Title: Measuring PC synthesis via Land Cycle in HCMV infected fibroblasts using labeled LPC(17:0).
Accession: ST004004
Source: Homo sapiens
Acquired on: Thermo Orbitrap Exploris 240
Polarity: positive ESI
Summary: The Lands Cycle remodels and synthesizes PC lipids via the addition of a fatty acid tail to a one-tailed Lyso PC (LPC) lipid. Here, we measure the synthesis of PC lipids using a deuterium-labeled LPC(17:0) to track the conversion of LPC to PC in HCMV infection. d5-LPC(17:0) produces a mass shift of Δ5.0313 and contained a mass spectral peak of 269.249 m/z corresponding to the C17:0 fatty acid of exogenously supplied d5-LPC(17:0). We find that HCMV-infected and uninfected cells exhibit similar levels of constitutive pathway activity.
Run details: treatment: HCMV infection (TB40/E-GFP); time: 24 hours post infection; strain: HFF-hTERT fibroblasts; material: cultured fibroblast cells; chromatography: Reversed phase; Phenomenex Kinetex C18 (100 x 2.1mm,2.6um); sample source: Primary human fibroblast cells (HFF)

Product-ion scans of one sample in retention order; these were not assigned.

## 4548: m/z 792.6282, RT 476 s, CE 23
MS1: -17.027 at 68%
[120.9660/40 164.0083/298 184.0733/999 185.0769/404 186.0776/328 187.0809/56 607.5571/108 629.5495/66 651.5318/619 652.5352/32 733.5128/46 749.5089/478 750.5090/34 792.6296/330]

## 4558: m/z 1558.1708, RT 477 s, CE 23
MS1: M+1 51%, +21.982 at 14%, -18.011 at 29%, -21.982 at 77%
[184.0731/999 605.5476/33 627.5305/54 628.5334/47 751.5236/114 752.5270/140 753.5294/67 768.5491/73 788.6152/575 789.6190/64 790.5331/100 810.5973/430 811.5994/579 812.6087/410]

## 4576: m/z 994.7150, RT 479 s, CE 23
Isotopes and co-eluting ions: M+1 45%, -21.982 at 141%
[994.7156/999]

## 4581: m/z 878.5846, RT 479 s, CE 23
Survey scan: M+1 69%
[146.9817/16 605.5492/14 627.5313/80 751.5241/263 752.5280/15 810.5977/999 811.6005/40]

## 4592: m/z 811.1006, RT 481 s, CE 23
[86.0964/70 146.9818/104 184.0732/999 605.5507/51 606.5536/14 627.5316/228 628.5358/74 751.5235/378 752.5275/170 793.6558/14]

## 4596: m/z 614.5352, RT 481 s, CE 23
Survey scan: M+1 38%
[89.0598/94 102.1277/101 242.7297/78 266.2474/147 357.0667/137 358.0698/137 397.3307/380 425.3626/999 453.3941/771]

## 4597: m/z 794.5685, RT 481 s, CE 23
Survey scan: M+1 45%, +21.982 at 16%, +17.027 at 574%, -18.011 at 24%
[86.0967/24 120.9660/81 146.9817/14 164.0083/511 184.0732/913 589.5583/30 631.5651/136 653.5473/527 654.5460/16 671.5538/26 735.5295/222 751.5242/563 752.5201/15 794.5621/999]

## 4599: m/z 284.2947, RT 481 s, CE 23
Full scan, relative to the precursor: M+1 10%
[284.2946/999]

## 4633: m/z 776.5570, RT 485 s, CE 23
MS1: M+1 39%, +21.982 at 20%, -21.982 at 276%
[120.9662/37 145.9977/30 164.0084/244 184.0733/926 185.0766/19 385.2742/33 493.2693/39 591.5331/26 613.5546/52 635.5350/108 653.5480/48 733.5141/864 734.5173/41 776.5515/999]

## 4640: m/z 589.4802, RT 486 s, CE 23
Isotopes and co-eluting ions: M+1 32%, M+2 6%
[589.4798/999]

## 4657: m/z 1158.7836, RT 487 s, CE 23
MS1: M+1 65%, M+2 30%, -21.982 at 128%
[996.7350/6 1158.7841/999]

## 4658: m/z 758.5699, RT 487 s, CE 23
[184.0733/999 221.0844/52 239.0949/59 281.0513/105 299.0618/262 300.0622/61 355.0702/115 359.0281/104 415.0364/105 429.0889/158 430.0892/42 503.1071/120 504.1065/43 758.5656/159]
